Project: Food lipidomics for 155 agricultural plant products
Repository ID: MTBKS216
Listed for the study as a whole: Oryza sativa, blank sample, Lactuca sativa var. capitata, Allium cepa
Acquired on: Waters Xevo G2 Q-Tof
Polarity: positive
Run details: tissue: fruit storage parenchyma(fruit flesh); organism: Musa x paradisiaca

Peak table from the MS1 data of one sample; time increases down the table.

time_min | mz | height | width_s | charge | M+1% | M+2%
6.88 | 125.1099 | 3.2e2 | 3 | - | - | -
6.88 | 301.2105 | 3.1e2 | 3 | - | - | -
6.89 | 171.1474 | 6.2e2 | 2 | - | - | -
6.89 | 899.7338 | 5.4e2 | 2 | - | - | -
6.89 | 714.5008 | 4.2e2 | 2 | - | - | -
6.89 | 279.1586 | 5.2e2 | 3 | - | - | -
6.89 | 854.7452 | 4.9e2 | 3 | - | - | -
6.89 | 198.1567 | 2.7e2 | 2 | - | - | -
6.89 | 910.2427 | 5.2e2 | 2 | - | - | -
6.89 | 760.5826 | 3.8e2 | 1 | - | - | -
6.89 | 859.7192 | 3.4e2 | 2 | - | - | -
6.89 | 413.2644 | 3.2e2 | 4 | - | - | -
6.90 | 886.7439 | 1.1e3 | 4 | - | - | -
6.90 | 758.5720 | 6.9e2 | 3 | - | - | -
6.90 | 906.2501 | 6.3e2 | 2 | - | - | -
6.90 | 427.3625 | 5.9e2 | 1 | - | - | -
6.90 | 183.1526 | 5.2e2 | 1 | - | - | -
6.90 | 392.3016 | 3.0e2 | 2 | - | - | -
6.90 | 929.7712 | 3.2e2 | 2 | - | - | -
6.90 | 928.7479 | 2.9e2 | 2 | - | - | -
6.91 | 756.5531 | 5.5e2 | 3 | - | - | -
6.91 | 696.6745 | 3.9e2 | 2 | - | - | -
6.91 | 1061.8421 | 3.1e2 | 4 | - | - | -
6.92 | 392.2753 | 5.2e2 | 2 | - | - | -
6.92 | 864.6230 | 3.5e2 | 1 | - | - | -
6.92 | 692.5362 | 3.2e2 | 3 | - | - | -
6.93 | 898.7193 | 9.4e2 | 3 | 1 | 53 | -
6.93 | 859.7073 | 5.3e2 | 1 | - | - | -
6.93 | 450.3444 | 4.3e2 | 2 | - | - | -
6.93 | 715.5323 | 3.1e2 | 3 | - | - | -
6.93 | 696.6520 | 3.1e2 | 2 | - | - | -
6.93 | 129.1005 | 3.9e2 | 2 | - | - | -
6.93 | 199.1617 | 3.0e2 | 2 | - | - | -
6.93 | 171.1487 | 6.1e2 | 3 | - | - | -
6.93 | 125.1041 | 3.5e2 | 7 | - | - | -
6.93 | 856.7390 | 3.4e2 | 1 | - | - | -
6.94 | 199.1700 | 6.1e2 | 1 | - | - | -
6.94 | 1060.8608 | 3.1e2 | 2 | - | - | -
6.94 | 183.1429 | 5.4e2 | 2 | - | - | -
6.94 | 884.6801 | 4.5e2 | 1 | - | - | -
